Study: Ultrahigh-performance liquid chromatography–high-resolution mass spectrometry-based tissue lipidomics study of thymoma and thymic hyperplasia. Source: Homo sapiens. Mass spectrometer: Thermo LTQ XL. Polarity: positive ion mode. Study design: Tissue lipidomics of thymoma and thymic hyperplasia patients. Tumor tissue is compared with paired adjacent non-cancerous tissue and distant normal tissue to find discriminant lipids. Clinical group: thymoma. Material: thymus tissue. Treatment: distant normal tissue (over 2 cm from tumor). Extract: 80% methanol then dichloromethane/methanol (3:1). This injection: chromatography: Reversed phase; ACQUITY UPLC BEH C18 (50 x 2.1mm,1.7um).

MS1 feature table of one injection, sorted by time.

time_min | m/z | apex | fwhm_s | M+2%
15.12 | 580.565 | 2.4e3 | 5 | -
15.14 | 940.793 | 1.6e4 | 38 | 30
15.14 | 746.627 | 9.2e3 | 20 | -
15.14 | 828.644 | 7.6e3 | 7 | -
15.14 | 701.569 | 5.2e3 | 29 | -
15.14 | 532.542 | 4.9e3 | 8 | -
15.14 | 870.690 | 4.7e3 | 14 | -
15.14 | 939.781 | 4.5e3 | 18 | -
15.14 | 808.700 | 4.4e3 | 44 | -
15.14 | 910.745 | 3.7e3 | 8 | -
15.14 | 773.653 | 3.2e3 | 9 | -
15.16 | 789.677 | 6.9e3 | 13 | -
15.16 | 273.493 | 5.9e3 | 18 | -
15.16 | 838.704 | 4.1e3 | 9 | -
15.16 | 116.081 | 2.8e3 | 23 | -
15.16 | 752.637 | 2.7e3 | 9 | -
15.17 | 684.647 | 3.9e3 | 21 | -
15.19 | 101.030 | 3.9e4 | 5 | -
15.19 | 822.715 | 9.1e3 | 19 | -
15.19 | 907.217 | 7.7e3 | 5 | 53
15.19 | 938.776 | 7.7e3 | 13 | -
15.19 | 908.215 | 6.7e3 | 4 | -
15.19 | 198.729 | 6.6e3 | 21 | -
15.19 | 958.266 | 6.2e3 | 7 | -
15.19 | 704.580 | 3.3e3 | 70 | -
15.19 | 128.070 | 3.1e3 | 54 | -
15.19 | 402.392 | 2.7e3 | 24 | -
15.19 | 600.554 | 2.5e3 | 20 | -
15.21 | 802.630 | 3.6e4 | 6 | -
15.21 | 596.596 | 2.7e4 | 61 | -
15.21 | 103.812 | 1.6e4 | 5 | -
15.21 | 103.923 | 1.2e4 | 3 | -
15.21 | 957.265 | 6.3e3 | 6 | -
15.21 | 959.265 | 6.3e3 | 5 | -
15.21 | 962.317 | 5.9e3 | 6 | 60
15.21 | 240.180 | 4.8e3 | 25 | -
15.21 | 940.284 | 4.4e3 | 4 | -
15.21 | 948.284 | 4.4e3 | 5 | -
15.21 | 947.281 | 3.9e3 | 5 | -
15.21 | 922.767 | 3.7e3 | 15 | -
